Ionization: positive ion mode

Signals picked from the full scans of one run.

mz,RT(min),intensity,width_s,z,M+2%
113.972,1.45,2.9e1,3,-,-
104.113,1.45,1.5e1,4,-,-
263.026,1.45,1.3e1,5,-,-
212.954,1.45,1.0e1,3,-,-
134.046,1.46,8.1e0,7,-,-
314.974,1.46,4.1e0,4,-,-
329.941,1.47,1.6e1,3,-,-
453.007,1.48,1.9e1,5,-,-
123.014,1.48,1.6e1,3,-,-
406.156,1.49,3.5e1,4,-,-
106.052,1.49,7.1e0,4,-,-
148.063,1.50,2.3e1,6,-,-
673.191,1.50,2.0e1,3,-,-
435.989,1.50,2.0e1,3,-,-
247.143,1.50,1.5e1,4,-,-
175.030,1.51,4.5e1,4,-,-
229.163,1.52,4.5e1,5,-,-
128.961,1.52,1.4e1,3,-,-
189.049,1.52,1.3e1,5,-,-
291.965,1.53,2.6e1,5,-,-
382.019,1.54,6.1e0,4,-,-
157.982,1.54,4.1e0,4,-,-
183.000,1.55,4.1e0,4,-,-
127.046,1.56,6.1e0,6,-,-
139.005,1.57,2.8e1,2,-,-
148.061,1.59,7.8e0,5,-,-
337.089,1.59,6.1e0,5,-,-
130.053,1.60,3.1e1,6,-,-
170.093,1.61,1.5e1,5,-,-
244.991,1.61,9.1e0,3,-,-
277.018,1.61,6.7e0,3,-,-
364.069,1.62,8.1e0,3,-,-
228.979,1.62,2.1e1,4,-,-
143.962,1.62,1.6e1,5,-,-
195.927,1.62,4.1e0,4,-,-
145.968,1.64,6.1e0,5,-,-
323.595,1.64,4.1e0,4,-,-
113.970,1.65,3.6e1,14,-,-
115.041,1.65,4.1e0,4,-,-
158.970,1.66,2.8e1,7,-,-
121.070,1.67,1.9e1,5,-,-
189.037,1.67,6.1e0,5,-,-
201.018,1.68,7.1e0,4,-,-
516.130,1.69,6.9e0,4,-,-
202.957,1.70,5.9e0,7,-,-
323.093,1.72,1.5e1,4,-,-
114.977,1.72,8.1e0,2,-,-
643.171,1.73,2.2e1,3,-,-
102.061,1.73,4.1e0,2,-,-
241.159,1.74,5.4e0,4,-,-
157.018,1.75,9.1e0,6,-,-
143.961,1.76,1.7e1,10,-,-
193.940,1.76,7.1e0,4,-,-
313.573,1.76,7.1e0,5,-,-
322.591,1.77,2.3e1,8,-,-
190.073,1.78,6.2e0,8,-,-
348.078,1.79,1.6e1,3,-,-
155.011,1.80,2.1e1,5,-,-
130.974,1.80,1.8e1,9,-,-
182.966,1.80,8.1e0,5,-,-
195.927,1.80,6.1e0,6,-,-
643.180,1.81,3.3e1,4,-,-
330.069,1.82,4.2e1,3,-,-
102.096,1.82,1.8e1,4,-,-
139.973,1.84,6.1e0,3,-,-
158.963,1.84,2.9e1,5,-,-
189.043,1.84,4.1e0,3,-,-
145.050,1.85,1.1e1,3,-,-
205.043,1.86,3.2e1,5,-,-
385.104,1.87,1.1e1,4,-,-
130.055,1.89,4.5e1,4,-,-
119.053,1.89,3.2e1,3,-,-
218.963,1.89,7.1e0,3,-,-
764.058,1.89,5.8e0,3,-,-
269.167,1.89,3.7e1,3,-,-
290.986,1.89,2.9e1,3,-,-
217.965,1.89,2.1e1,3,-,-
309.102,1.89,1.3e1,4,-,-
299.076,1.89,9.1e0,4,-,-
219.050,1.89,8.1e0,6,-,-
159.034,1.91,1.4e1,7,-,-
102.097,1.92,1.7e1,4,-,-
117.958,1.92,4.1e0,5,-,-
205.037,1.94,2.9e1,5,-,-
145.020,1.94,1.8e1,3,-,-
169.018,1.94,2.3e1,5,-,-
115.965,1.94,7.1e0,2,-,-
142.960,1.96,4.5e0,5,-,-
449.233,1.97,1.1e1,4,-,-
159.032,1.98,4.1e0,4,-,-
229.165,2.00,2.2e1,5,-,-
241.165,2.00,2.4e1,7,-,-
155.004,2.00,2.2e1,6,-,-
128.952,2.00,1.8e1,4,-,-
153.078,2.01,7.9e0,2,-,-
484.111,2.02,7.1e0,8,-,-
202.956,2.02,5.1e0,4,-,-
276.166,2.03,4.1e0,5,-,-
116.075,2.05,1.8e1,4,-,-
145.059,2.05,5.3e0,5,-,-
115.040,2.05,4.1e0,4,-,-
145.934,2.07,8.1e0,5,-,-
149.955,2.07,5.6e0,6,-,-
130.058,2.08,7.1e0,8,-,-
139.034,2.08,5.1e0,4,-,-
143.956,2.08,5.1e0,4,-,-
153.083,2.08,4.1e0,5,-,-
158.968,2.10,4.4e1,10,-,-
114.977,2.10,6.1e0,3,-,-
100.510,2.11,6.1e0,3,-,-
111.990,2.11,5.3e0,4,-,-
193.928,2.11,8.1e0,4,-,-
184.065,2.12,2.2e1,3,-,-
115.967,2.13,6.1e0,3,-,-
102.024,2.13,5.1e0,5,-,-
133.110,2.13,4.1e0,5,-,-
288.207,2.14,5.3e0,2,-,-
157.036,2.15,6.4e0,4,-,-
158.966,2.16,3.9e1,6,-,-
385.036,2.17,9.1e0,3,-,-
117.937,2.18,8.1e0,4,-,-
104.112,2.18,4.1e0,3,-,-
112.969,2.19,9.6e0,3,-,-
159.965,2.20,4.1e0,5,-,-
102.013,2.21,5.1e0,4,-,-
128.954,2.23,3.0e1,15,-,-
117.944,2.25,7.5e0,4,-,-
347.221,2.26,5.0e0,3,-,-
186.963,2.27,2.2e1,20,-,-
491.224,2.27,1.4e1,4,-,-
161.079,2.27,5.1e0,5,-,-
132.105,2.27,4.1e0,5,-,-
322.094,2.27,6.1e0,3,-,-
155.007,2.28,2.9e1,3,-,-
253.135,2.29,1.3e1,4,-,-
141.061,2.30,7.1e0,4,-,-
102.093,2.31,2.3e1,11,-,-
140.051,2.31,1.5e1,3,-,-
322.598,2.32,4.1e0,4,-,-
130.973,2.33,3.0e1,5,-,-
149.961,2.33,4.1e0,6,-,-
143.118,2.33,5.1e0,5,-,-
303.886,2.33,4.1e0,4,-,-
111.018,2.34,1.0e1,3,-,-
114.970,2.35,1.2e1,3,-,-
128.039,2.35,4.1e0,6,-,-
112.968,2.36,7.1e0,4,-,-
215.148,2.37,1.4e1,4,-,-
102.097,2.38,2.4e1,4,-,-
158.968,2.42,4.4e1,10,-,-
158.009,2.42,1.2e1,4,-,-
112.019,2.42,8.0e0,3,-,-
166.099,2.43,1.1e1,4,-,-
110.020,2.43,4.1e0,3,-,-
185.993,2.44,1.5e1,6,-,-
114.974,2.44,1.3e1,6,-,-
120.082,2.44,6.1e0,13,-,-
153.012,2.44,4.1e0,3,-,-
102.094,2.45,2.4e1,7,-,-
107.072,2.45,6.1e0,3,-,-
130.971,2.46,2.5e1,17,-,-
158.966,2.49,3.9e1,4,-,-
128.960,2.49,3.0e1,11,-,-
100.515,2.49,5.1e0,2,-,-
288.206,2.49,1.0e1,3,-,-
116.078,2.50,7.1e0,3,-,-
102.017,2.50,5.1e0,5,-,-
128.037,2.50,4.1e0,3,-,-
189.964,2.52,1.4e1,2,-,-
114.980,2.52,8.1e0,10,-,-
111.982,2.53,9.9e0,4,-,-
110.026,2.53,8.1e0,4,-,-
149.064,2.55,2.0e1,4,-,-
131.053,2.55,4.3e1,3,-,-
103.062,2.55,2.2e1,3,-,-
482.225,2.55,1.0e1,4,-,-
145.969,2.56,6.1e0,3,-,-
435.156,2.56,4.1e0,4,-,-
159.973,2.60,6.1e0,4,-,-
112.019,2.60,4.1e0,8,-,-
368.096,2.61,2.5e1,3,-,-
184.977,2.61,4.1e0,4,-,-
100.511,2.62,4.9e0,5,-,-
158.004,2.64,9.1e0,3,-,-
129.044,2.64,4.1e0,4,-,-
117.966,2.65,7.1e0,4,-,-
117.937,2.65,5.1e0,7,-,-
157.133,2.66,8.2e0,4,-,-
107.072,2.66,7.1e0,3,-,-
195.124,2.67,1.4e1,3,-,-
155.010,2.69,2.6e1,5,-,-
308.100,2.71,3.2e1,3,-,-
158.006,2.71,1.1e1,4,-,-
201.124,2.73,7.1e0,5,-,-
304.194,2.73,5.2e0,4,-,-
102.095,2.74,1.9e1,7,-,-
279.153,2.75,1.8e1,3,-,-
110.020,2.77,6.1e0,7,-,-
102.092,2.78,2.4e1,12,-,-
111.972,2.78,7.1e0,5,-,-
115.973,2.78,7.1e0,6,-,-
130.011,2.78,5.1e0,4,-,-
186.960,2.81,2.0e1,6,-,-
112.021,2.81,8.9e0,6,-,-
107.073,2.81,5.1e0,5,-,-
142.966,2.84,1.0e1,8,-,-
130.972,2.86,2.7e1,15,-,-
102.014,2.86,4.1e0,4,-,-
155.006,2.87,3.1e1,8,-,-
132.100,2.87,9.8e0,3,-,-
143.968,2.87,7.1e0,4,-,-
185.991,2.88,1.7e1,6,-,-
158.012,2.89,1.4e1,5,-,-
159.968,2.89,7.1e0,4,-,-
401.225,2.89,5.1e0,3,-,-
107.079,2.89,4.1e0,3,-,-
102.019,2.90,5.1e0,5,-,-
363.169,2.91,8.9e0,3,-,-
229.158,2.92,1.0e1,8,-,-
304.000,2.92,6.1e0,4,-,-
350.063,2.93,9.1e0,3,-,-
112.957,2.93,5.1e0,3,-,-
302.222,2.95,9.1e0,4,-,-
186.964,2.96,2.1e1,2,-,-
158.007,2.96,1.0e1,9,-,-
145.929,2.96,6.5e0,4,-,-
111.991,2.97,9.2e0,8,-,-
115.971,2.98,9.0e0,5,-,-
102.096,2.99,2.7e1,12,-,-
111.024,2.99,2.1e1,38,-,-
171.152,3.00,5.1e0,2,-,-
461.233,3.01,5.1e0,4,-,-
185.992,3.02,1.6e1,4,-,-
100.510,3.02,8.1e0,5,-,-
111.986,3.04,9.1e0,7,-,-
155.006,3.05,2.7e1,4,-,-
169.981,3.05,7.1e0,3,-,-
114.976,3.07,9.1e0,4,-,-
145.937,3.09,8.4e0,4,-,-
253.124,3.09,3.4e1,3,-,-
115.962,3.09,4.1e0,3,-,-
229.159,3.10,4.2e1,6,-,-
112.965,3.10,1.0e1,9,-,-
155.011,3.13,2.9e1,6,-,-
757.169,3.13,8.1e0,5,-,-
265.165,3.14,1.4e1,3,-,-
130.970,3.15,3.1e1,10,-,-
169.985,3.15,6.1e0,2,-,-
110.022,3.16,1.1e1,4,-,-
157.038,3.16,4.1e0,4,-,-
186.970,3.18,1.8e1,5,-,-
143.969,3.18,8.1e0,4,-,-
102.017,3.18,5.1e0,4,-,-
146.068,3.20,2.6e1,2,-,-
185.989,3.20,1.8e1,4,-,-
114.977,3.20,9.1e0,5,-,-
159.974,3.22,9.1e0,6,-,-
155.006,3.24,2.6e1,4,-,-
158.091,3.24,8.1e0,2,-,-
166.094,3.26,8.1e0,5,-,-
155.011,3.26,3.0e1,5,-,-
158.012,3.26,1.1e1,5,-,-
117.963,3.28,6.1e0,4,-,-
112.019,3.29,1.0e1,2,-,-
111.988,3.29,1.0e1,5,-,-
359.242,3.30,3.9e1,3,1,-
338.095,3.30,1.8e1,5,-,-
201.016,3.30,1.5e1,4,-,-
185.988,3.31,1.9e1,4,-,-
145.936,3.31,7.3e0,5,-,-
128.957,3.31,3.3e1,19,-,-
111.024,3.31,2.1e1,9,-,-
241.913,3.31,6.1e0,4,-,-
186.969,3.32,2.3e1,6,-,-
419.129,3.32,1.0e1,4,-,-
171.068,3.32,8.1e0,3,-,-
757.200,3.33,1.1e1,6,-,-
394.219,3.33,5.1e0,5,-,-
102.096,3.34,2.4e1,11,-,-
114.978,3.34,6.1e0,4,-,-
307.092,3.34,4.1e0,4,-,-
130.970,3.35,2.7e1,6,-,-
201.012,3.35,1.7e1,4,-,-
604.190,3.35,1.1e1,3,-,-
115.967,3.35,1.0e1,4,-,-
110.019,3.36,1.0e1,4,-,-
599.175,3.37,2.6e1,5,-,-
143.970,3.37,8.3e0,4,-,-
599.160,3.40,2.6e1,5,-,-
149.958,3.40,7.1e0,4,-,-
112.022,3.41,9.1e0,11,-,-
201.015,3.43,1.7e1,5,-,-
111.021,3.44,2.7e1,13,-,-
436.222,3.45,4.1e0,5,-,-
111.986,3.46,8.1e0,3,-,-
100.513,3.48,8.1e0,12,-,-
179.072,3.48,5.1e0,5,-,-
262.116,3.49,9.1e0,3,-,-
139.965,3.49,8.1e0,3,-,-
501.161,3.50,4.1e0,4,-,-
114.983,3.50,4.1e0,5,-,-
611.185,3.51,4.5e1,4,-,-
131.986,3.51,4.1e0,2,-,-
185.986,3.52,1.2e1,7,-,-
341.145,3.52,7.1e0,4,-,-
115.975,3.53,1.1e1,8,-,-
171.996,3.53,8.1e0,4,-,-
457.123,3.53,2.2e1,11,-,-
111.985,3.53,1.6e1,5,-,-
114.977,3.53,9.1e0,5,-,-
140.960,3.53,4.1e0,5,-,-
127.078,3.56,1.1e1,3,-,-
113.018,3.57,4.1e0,6,-,-
159.973,3.58,7.1e0,5,-,-
436.185,3.59,3.3e1,2,-,-
295.135,3.59,2.7e1,3,-,-
1217.247,3.59,5.1e0,3,-,-
634.074,3.60,4.3e1,3,-,-
579.145,3.60,3.9e1,3,-,-
595.134,3.60,1.3e1,4,-,-
102.020,3.60,6.7e0,4,-,-
597.161,3.61,2.8e1,5,-,-
436.189,3.62,4.3e1,6,-,-
114.977,3.62,8.2e0,4,-,-
117.944,3.62,7.1e0,4,-,-
481.112,3.63,8.1e0,3,-,-
438.198,3.64,3.8e1,2,-,-
130.973,3.64,3.3e1,17,1,-
182.992,3.64,1.7e1,5,-,-
201.016,3.64,1.3e1,6,-,-
422.035,3.64,4.1e0,2,-,-
159.960,3.68,4.1e0,3,-,-
110.023,3.69,1.2e1,4,-,-
102.096,3.70,3.1e1,13,-,-
382.246,3.70,5.1e0,5,-,-
117.937,3.70,4.1e0,6,-,-
743.228,3.71,3.1e1,3,-,-
111.025,3.71,2.5e1,19,-,-
115.971,3.71,1.4e1,4,-,-
169.982,3.74,1.1e1,5,-,-
128.956,3.76,3.6e1,4,-,-
408.189,3.77,4.6e1,3,-,-
201.008,3.77,1.0e1,3,-,-
451.142,3.77,8.1e0,3,-,-
598.169,3.78,1.8e1,3,-,-
263.136,3.78,7.4e0,4,-,-
1743.468,3.79,4.2e1,2,-,-
1796.387,3.80,2.9e1,3,-,-
629.148,3.80,1.3e1,3,-,-
158.003,3.81,1.1e1,3,-,-
675.081,3.82,1.6e1,3,-,-
112.025,3.82,1.1e1,6,-,-
388.267,3.84,1.4e1,3,-,-
186.962,3.85,1.6e1,4,-,-
115.973,3.85,8.1e0,5,-,-
112.022,3.86,1.1e1,2,-,-
339.062,3.86,7.4e0,2,-,-
567.829,3.87,1.2e1,3,-,-
676.096,3.87,7.1e0,3,-,-
117.962,3.87,5.1e0,4,-,-
587.155,3.88,2.9e1,3,-,-
111.992,3.89,9.0e0,6,-,-
182.969,3.89,6.6e0,3,-,-
130.971,3.90,2.6e1,7,-,-
724.088,3.90,1.8e1,6,-,-
407.180,3.90,1.2e1,4,-,-
667.104,3.92,3.1e1,4,-,-
1275.269,3.92,4.4e1,3,-,-
1222.334,3.92,3.5e1,2,-,-
128.956,3.92,3.0e1,14,-,-
385.140,3.92,1.6e1,3,-,-
546.046,3.94,1.1e1,3,-,-
145.937,3.94,7.1e0,4,-,-
107.071,3.94,5.5e0,5,-,-
155.003,3.95,2.9e1,4,-,-
102.016,3.96,6.1e0,6,-,-
728.231,3.97,3.3e1,3,-,-
757.214,3.97,3.0e1,5,-,-
182.996,3.97,1.1e1,5,-,-
149.032,3.97,4.6e0,4,-,-
201.015,3.99,1.9e1,5,-,-
655.168,3.99,6.1e0,4,-,-
338.078,4.01,8.1e0,5,-,-
130.973,4.02,3.2e1,8,-,-
111.987,4.02,1.4e1,7,-,-
652.831,4.03,3.1e1,3,-,-
182.993,4.03,1.5e1,4,-,-
660.817,4.03,1.2e1,2,-,-
110.023,4.03,8.1e0,6,-,-
139.032,4.03,6.2e0,5,-,-
100.510,4.03,6.1e0,7,-,-
151.959,4.03,4.1e0,3,-,-
272.118,4.03,2.4e1,3,-,-
114.975,4.03,1.2e1,4,-,-
145.938,4.03,4.5e0,4,-,-
665.079,4.07,3.9e1,4,-,-
416.237,4.07,8.1e0,3,-,-
1522.281,4.08,1.0e1,2,-,-
112.024,4.08,6.1e0,3,-,-
787.237,4.08,4.0e1,4,-,-
